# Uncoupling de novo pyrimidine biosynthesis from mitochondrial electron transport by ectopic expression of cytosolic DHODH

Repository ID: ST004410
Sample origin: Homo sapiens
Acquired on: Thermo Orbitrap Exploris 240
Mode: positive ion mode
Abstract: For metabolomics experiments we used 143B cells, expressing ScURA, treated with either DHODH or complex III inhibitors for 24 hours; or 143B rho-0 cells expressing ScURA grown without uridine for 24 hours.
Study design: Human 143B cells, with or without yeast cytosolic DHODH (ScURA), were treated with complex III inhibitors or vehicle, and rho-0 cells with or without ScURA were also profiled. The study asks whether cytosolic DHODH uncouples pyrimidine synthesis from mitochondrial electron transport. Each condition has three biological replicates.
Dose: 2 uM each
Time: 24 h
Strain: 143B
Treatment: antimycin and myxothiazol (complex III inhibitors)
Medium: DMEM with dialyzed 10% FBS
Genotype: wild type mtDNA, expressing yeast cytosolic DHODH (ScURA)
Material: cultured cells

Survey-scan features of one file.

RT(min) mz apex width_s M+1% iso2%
9.15 617.823 9.9e5 37 10 -
9.15 611.026 8.8e4 7 - -
9.15 314.217 8.3e4 187 - -
9.17 706.513 5.0e5 29 - -
9.17 589.045 4.7e5 8 20 -
9.17 766.932 2.8e5 9 - -
9.17 665.040 1.9e5 8 - -
9.17 823.261 1.6e5 12 - -
9.17 502.987 1.1e5 8 - -
9.17 580.974 7.2e4 8 - -
9.18 706.799 1.6e5 10 - -
9.18 567.062 1.6e5 11 - -
9.18 148.080 1.0e5 36 - -
9.18 64.899 7.9e4 9 - -
9.18 726.929 7.0e4 9 - -
9.20 618.199 9.1e5 38 - -
9.20 706.369 7.3e5 36 - -
9.20 250.038 6.9e5 13 11 -
9.20 617.698 4.4e5 35 - -
9.20 291.130 2.3e5 10 - -
9.20 711.865 1.4e5 17 - -
9.20 549.511 1.4e5 10 - -
9.20 146.081 1.1e5 168 - -
9.20 664.876 9.2e4 4 - -
9.20 703.957 8.3e4 12 - -
9.20 289.114 7.6e4 18 - -
9.20 97.028 7.5e4 12 - -
9.20 897.147 6.3e4 7 - -
9.21 706.083 1.1e6 35 - -
9.21 706.226 9.2e5 36 - -
9.21 136.062 7.1e5 13 - -
9.21 131.118 6.8e5 13 - -
9.21 618.575 2.2e5 10 - -
9.21 777.033 1.8e5 7 - -
9.21 823.930 1.7e5 28 - -
9.21 213.093 9.1e4 23 - -
9.21 255.195 7.5e4 33 - -
9.21 68.661 6.8e4 35 - -
9.21 437.134 6.4e4 7 - -
9.21 706.941 6.4e4 10 - -
9.21 68.675 6.3e4 30 - -
9.21 760.875 6.1e4 8 - -
9.23 705.797 3.2e5 38 - -
9.23 711.937 2.9e5 4 - -
9.23 683.967 2.7e5 15 - -
9.23 725.926 2.6e5 14 - -
9.23 712.151 2.0e5 6 - -
9.23 777.264 1.8e5 7 - -
9.23 507.978 1.4e5 14 - -
9.23 741.904 1.1e5 15 - -
9.23 659.671 9.9e4 12 - -
9.23 664.742 7.9e4 8 - -
9.23 258.110 7.5e4 24 - -
9.23 122.027 7.4e4 38 - -
9.23 88.039 7.4e4 11 - -
9.23 226.926 6.1e4 39 - -
9.24 618.324 6.8e5 33 - -
9.24 621.319 5.3e5 29 - -
9.24 605.980 4.0e5 12 - -
9.24 767.009 3.1e5 5 - -
9.24 830.675 2.7e5 17 - -
9.24 580.950 1.5e5 10 42 51
9.24 139.018 1.1e5 14 - -
9.24 400.244 1.0e5 79 - -
9.24 298.059 6.5e4 8 - -
9.24 647.936 6.3e4 15 - -
9.24 383.218 6.2e4 90 - -
9.26 529.973 1.0e6 10 20 12
9.26 422.036 9.7e5 15 12 -
9.26 705.940 7.9e5 36 - -
9.26 570.999 4.7e5 11 33 20
9.26 186.016 4.5e5 10 - -
9.26 563.923 3.5e5 12 - -
9.26 777.110 2.2e5 15 - -
9.26 525.030 1.3e5 10 - -
9.26 643.927 1.3e5 13 - -
9.26 225.196 1.3e5 176 - -
9.26 681.213 1.2e5 16 - -
9.26 719.091 9.7e4 14 - -
9.26 127.001 9.1e4 11 - -
9.26 755.230 9.0e4 7 - -
9.26 681.356 8.6e4 7 - -
9.26 129.066 6.2e4 37 - -
9.27 710.222 8.8e5 28 - -
9.27 621.444 4.5e5 32 - -
9.27 709.649 3.3e5 34 - -
9.27 627.949 2.9e5 13 20 -
9.27 823.596 2.8e5 18 - -
9.27 766.546 2.5e5 4 - -
9.27 564.920 2.3e5 12 55 -
9.27 693.012 2.2e5 7 - -
9.27 195.088 2.2e5 21 - -
9.27 828.758 2.2e5 11 - -
9.27 348.070 2.0e5 10 - -
9.27 114.091 1.5e5 30 - -
9.27 823.429 1.5e5 22 143 -
9.27 196.080 1.5e5 21 - -
9.27 842.203 1.5e5 8 - -
9.27 546.999 1.3e5 7 - -
9.27 711.792 9.7e4 6 - -
9.27 662.898 8.9e4 15 - -
9.27 659.517 6.3e4 5 - -
9.27 244.118 6.3e4 16 - -
9.29 710.078 1.1e6 33 - -
9.29 709.792 8.0e5 26 - -
9.29 710.365 4.6e5 28 - -
9.29 621.194 3.6e5 26 - -
9.29 827.923 3.1e5 36 - -
9.29 185.077 2.4e5 16 - -
9.29 706.656 2.2e5 30 - -
9.29 508.022 2.0e5 10 - -
9.29 586.977 1.4e5 7 - -
9.29 661.900 9.8e4 12 - -
9.29 567.970 9.1e4 13 - -
9.29 545.961 8.3e4 15 - -
9.29 267.196 7.7e4 236 - -
9.30 710.508 3.1e5 31 - -
9.30 484.277 2.2e5 11 25 -
9.30 247.094 2.0e5 13 - -
9.30 830.257 1.8e5 6 - -
9.30 220.133 1.4e5 265 - -
9.30 212.087 1.1e5 26 - -
9.30 605.947 9.4e4 13 - -
9.30 313.176 8.9e4 114 - -
9.30 314.269 8.5e4 262 - -
9.30 212.106 6.6e4 11 - -
9.32 277.199 4.0e5 322 - -
9.32 551.967 2.0e5 12 - -
9.32 426.992 1.8e5 18 - -
9.32 649.945 1.5e5 8 - -
9.32 207.998 9.1e4 14 - -
9.34 828.424 3.3e5 27 - -
9.34 621.068 2.4e5 12 - -
9.34 777.032 1.4e5 7 - -
9.34 538.084 6.8e4 5 - -
9.34 117.066 6.5e4 300 - -
9.35 621.820 1.8e5 12 - -
9.35 319.114 8.9e4 13 - -
9.35 253.216 7.1e4 367 - -
9.37 364.065 2.9e5 10 - -
9.37 710.795 7.4e4 16 - -
9.38 303.048 1.6e5 9 - -
9.38 306.076 1.0e5 39 - -
9.38 776.878 6.8e4 10 - -
9.38 386.047 6.4e4 6 - -
9.40 212.099 2.8e5 5 - -
9.40 212.103 1.2e5 7 - -
9.40 333.058 9.3e4 9 - -
9.40 144.048 7.4e4 25 - -
9.40 833.137 6.5e4 8 - -
9.41 744.083 3.2e5 9 25 -
9.41 621.695 2.7e5 19 - -
9.41 768.033 2.5e5 9 - -
9.41 790.016 1.3e5 9 - -
9.41 592.934 6.7e4 9 - -
9.43 225.016 1.1e6 9 8 -
9.43 243.027 7.8e5 9 7 -
9.43 127.039 4.4e5 8 - -
9.43 828.591 2.4e5 31 - -
9.43 306.095 1.7e5 9 - -
9.43 375.115 1.6e5 9 - -
9.43 437.001 1.6e5 10 - -
9.43 364.100 1.0e5 8 - -
9.43 779.156 7.0e4 11 - -
9.43 680.926 6.6e4 7 - -
9.45 261.037 7.5e5 8 7 -
9.45 521.067 5.4e5 7 13 -
9.45 278.064 5.1e5 9 - -
9.45 828.090 5.0e5 28 - -
9.45 828.257 4.8e5 24 - -
9.45 207.005 4.4e5 8 - -
9.45 543.049 3.8e5 7 16 -
9.45 98.984 2.2e5 8 - -
9.45 306.181 2.2e5 83 22 -
9.45 841.785 2.1e5 10 - -
9.45 827.756 1.8e5 20 - -
9.45 710.651 1.4e5 16 - -
9.45 298.993 1.2e5 8 - -
9.45 234.185 6.6e4 363 - -
9.46 402.978 3.0e5 9 - -
9.46 305.001 1.9e5 9 - -
9.46 205.155 1.6e5 15 - -
9.46 458.983 1.5e5 9 - -
9.46 442.147 1.5e5 9 - -
9.46 122.071 1.4e5 27 - -
9.46 565.031 1.4e5 6 - -
9.46 494.107 8.8e4 8 - -
9.46 424.960 7.6e4 7 - -
9.46 480.965 6.1e4 7 - -
9.48 206.152 1.9e5 12 - -
9.48 299.085 9.2e4 7 - -
9.48 857.070 7.5e4 19 - -
9.49 408.161 3.5e5 9 17 -
9.49 587.110 1.2e5 7 - -
9.49 287.087 9.2e4 8 - -
9.49 777.341 7.7e4 10 - -
9.49 538.168 6.6e4 8 - -
9.49 565.128 6.1e4 5 - -
9.51 350.156 9.7e5 9 14 -
9.51 148.060 5.8e5 10 - -
9.51 343.054 1.4e5 9 - -
9.51 631.171 1.2e5 6 - -
9.52 298.097 1.4e5 19 - -
9.54 621.570 3.4e5 30 - -
9.54 766.931 8.7e4 13 - -
9.54 447.039 8.2e4 8 - -
9.54 828.926 7.0e4 10 - -
9.54 263.087 6.8e4 7 - -
9.55 404.026 7.7e5 10 14 -
9.55 426.008 2.7e5 9 - -
9.57 365.106 8.5e4 35 - -
9.57 659.517 6.4e4 39 - -
9.59 318.912 8.1e4 28 - -
9.59 447.990 7.1e4 8 - -
9.60 380.858 9.3e4 21 - -
9.62 142.948 6.7e5 21 - -
9.62 382.866 6.6e5 4 - -
9.62 240.925 2.3e5 11 - -
9.62 360.884 2.2e5 6 - -
9.62 284.889 2.2e5 6 - -
9.62 458.861 1.7e5 4 - -
9.62 278.881 1.1e5 7 - -
9.62 258.110 7.4e4 11 - -
9.62 338.902 6.9e4 6 - -
9.63 340.081 1.2e5 8 - -
9.63 691.061 7.6e4 10 - -
9.63 338.886 6.3e4 23 - -
9.65 669.079 4.2e5 11 23 45
9.65 613.160 4.2e5 10 23 -
9.65 307.083 7.2e4 13 - -
9.65 275.935 6.2e4 27 - -
9.66 635.142 9.5e4 9 - -
9.66 745.045 7.1e4 7 - -
9.66 660.134 7.1e4 9 - -
9.66 237.955 6.5e4 37 - -
9.68 713.225 9.0e4 9 - -
9.70 746.099 2.0e5 9 - -
9.70 236.957 1.1e5 26 - -
9.70 330.073 9.4e4 33 - -
9.70 612.624 7.8e4 8 - -
9.71 467.997 1.7e5 9 - -
9.71 819.048 1.5e5 7 - -
9.71 259.093 1.4e5 7 - -
9.71 218.984 1.1e5 32 - -
9.71 830.591 9.7e4 19 - -
9.71 299.085 7.8e4 8 - -
9.71 744.407 7.5e4 9 - -
9.71 203.007 6.6e4 26 - -
9.73 277.103 4.9e5 10 13 -
9.73 62.060 6.7e4 83 - -
9.74 220.935 2.2e5 23 - -
9.74 744.863 2.2e5 4 - -
9.74 146.165 1.1e5 23 - -
9.74 262.898 9.9e4 16 - -
9.74 621.946 6.4e4 10 - -
9.76 224.165 4.4e5 382 - -
9.76 779.975 2.4e5 31 - -
9.76 744.498 1.2e5 39 - -
9.77 382.866 9.6e5 5 - -
9.77 164.930 7.5e5 5 - -
9.77 234.077 7.0e5 28 9 -
9.77 284.889 4.3e5 4 - -
9.77 261.121 1.1e5 20 - -
9.77 716.475 9.7e4 5 - -
9.77 340.894 9.5e4 19 - -
9.81 857.271 2.0e5 30 - -
9.81 590.090 1.4e5 10 - -
9.82 714.978 7.3e5 47 - -
9.82 263.087 4.9e5 7 11 -
9.82 659.903 2.2e5 28 - -
9.82 285.069 1.2e5 7 - -
9.82 713.392 8.1e4 31 - -
9.84 714.560 1.1e6 63 - -
9.84 289.981 2.8e5 11 - -
9.84 245.077 2.0e5 7 - -
9.84 744.681 1.7e5 35 - -
9.84 286.032 1.3e5 8 - -
9.84 387.958 1.1e5 8 - -
9.84 290.979 6.3e4 8 - -
9.84 188.116 6.3e4 8 - -
9.84 830.675 6.3e4 6 - -
9.85 857.371 2.8e5 28 - -
9.85 271.054 2.7e5 8 - -
9.85 857.471 2.5e5 43 - -
9.85 236.998 1.0e5 7 - -
9.85 215.016 8.9e4 8 - -
9.85 390.017 7.4e4 6 - -
9.85 517.128 7.2e4 5 - -
9.87 714.476 8.6e5 57 - -
9.87 715.145 2.7e5 22 - -
9.87 857.571 2.4e5 14 - -
9.87 351.140 2.4e5 8 - -
9.87 857.772 1.4e5 17 - -
9.87 659.980 1.3e5 17 - -
9.87 291.976 1.2e5 9 - -
9.87 841.617 9.5e4 11 - -
9.87 818.947 9.4e4 35 - -
9.88 249.072 1.1e6 8 8 -
9.88 293.134 9.7e5 8 12 -
9.88 230.066 7.3e5 8 8 -
9.88 779.428 6.8e5 43 - -
9.88 779.793 5.0e5 52 - -
9.88 744.772 2.7e5 7 - -
9.88 659.748 2.1e5 18 - -
9.88 715.228 1.9e5 9 - -
9.88 660.057 1.4e5 8 - -
9.88 212.056 1.2e5 9 - -
9.88 819.248 1.0e5 7 - -
9.88 780.157 7.9e4 32 - -
9.88 331.008 7.2e4 10 - -
9.90 779.611 7.8e5 53 - -
9.90 528.940 4.2e5 14 12 -
9.90 779.884 3.3e5 33 - -
9.90 212.099 2.5e5 6 - -
9.90 744.954 1.4e5 17 - -
9.90 604.922 9.8e4 10 - -
9.90 212.103 9.5e4 8 - -
9.90 779.155 8.4e4 46 - -
9.90 626.906 6.9e4 14 - -
9.90 733.041 6.8e4 5 - -
9.90 711.056 6.6e4 7 - -
9.91 714.894 9.1e5 53 - -
9.91 779.337 4.5e5 49 - -
9.91 715.061 4.3e5 29 - -
9.91 203.150 3.0e5 15 - -
9.91 818.847 1.2e5 8 86 -
9.91 212.089 1.2e5 14 - -
9.91 524.956 1.1e5 11 - -
9.91 714.310 1.0e5 9 - -
9.91 364.203 7.7e4 12 - -
9.91 620.900 7.2e4 9 - -
9.91 233.655 6.6e4 10 - -
9.93 779.520 7.1e5 54 - -
9.93 659.671 2.4e5 19 - -
9.93 857.170 1.6e5 12 121 -
9.93 97.028 1.2e5 10 - -
9.93 547.972 1.1e5 11 - -
9.93 682.923 1.1e5 12 - -
9.93 212.102 1.0e5 28 - -
9.93 857.872 9.6e4 31 - -
9.93 557.922 8.6e4 10 - -
9.93 819.449 7.5e4 18 - -
9.93 522.933 7.4e4 12 - -
9.95 779.246 2.1e5 19 - -
9.95 506.946 2.0e5 11 - -
9.95 660.940 1.7e5 12 - -
9.95 523.972 1.6e5 9 - -
9.95 782.984 1.3e5 8 - -
9.95 563.950 1.3e5 12 - -
9.95 819.148 1.3e5 14 - -
9.95 213.095 9.3e4 23 - -
9.95 715.312 8.9e4 29 - -
9.95 713.309 8.7e4 25 - -
9.95 492.018 8.5e4 9 - -
9.95 612.767 7.9e4 29 - -
9.95 558.920 7.8e4 9 49 -
9.95 766.932 7.6e4 8 - -
9.95 778.028 7.5e4 7 - -
9.95 682.791 7.5e4 9 - -
9.95 79.414 6.8e4 47 - -
9.95 530.034 6.8e4 12 - -
9.96 779.702 6.1e5 55 - -
9.96 659.826 2.6e5 30 - -
9.96 659.594 2.0e5 4 - -
9.96 294.059 1.5e5 8 - -
9.96 742.990 7.2e4 7 - -
9.96 434.985 7.1e4 8 - -
9.98 277.032 5.1e5 9 6 -
9.98 474.992 1.6e5 10 - -
9.98 744.589 1.5e5 30 - -
9.98 212.089 1.2e5 11 - -
9.98 322.090 9.5e4 10 - -
9.98 575.039 7.8e4 6 - -
9.98 474.978 7.7e4 9 - -
9.98 496.974 6.9e4 11 - -
9.99 299.014 8.9e5 11 7 -
9.99 714.393 3.9e5 40 - -
9.99 142.939 2.5e5 11 - -
9.99 688.056 8.1e4 9 - -
10.01 418.963 1.8e5 9 - -
10.02 466.014 3.6e5 11 10 -
10.02 842.036 8.8e4 14 - -
10.02 713.225 7.6e4 6 - -
10.02 318.903 6.8e4 20 - -
10.04 262.898 2.2e5 4 - -
10.04 164.921 1.7e5 5 - -
10.04 262.888 1.6e5 8 - -
10.04 487.996 1.0e5 8 - -
10.04 258.110 6.2e4 21 - -
10.06 320.996 1.0e5 12 - -
10.07 789.012 6.7e4 6 - -
10.09 310.009 8.1e4 9 - -
10.09 314.964 6.2e4 6 - -
10.10 745.045 8.0e4 28 - -
10.10 243.027 7.2e4 11 - -
10.13 710.975 7.1e4 7 - -
10.13 225.016 6.5e4 9 - -
10.15 628.067 1.2e5 10 - -
10.15 841.785 1.1e5 9 - -
10.15 212.090 9.2e4 8 - -
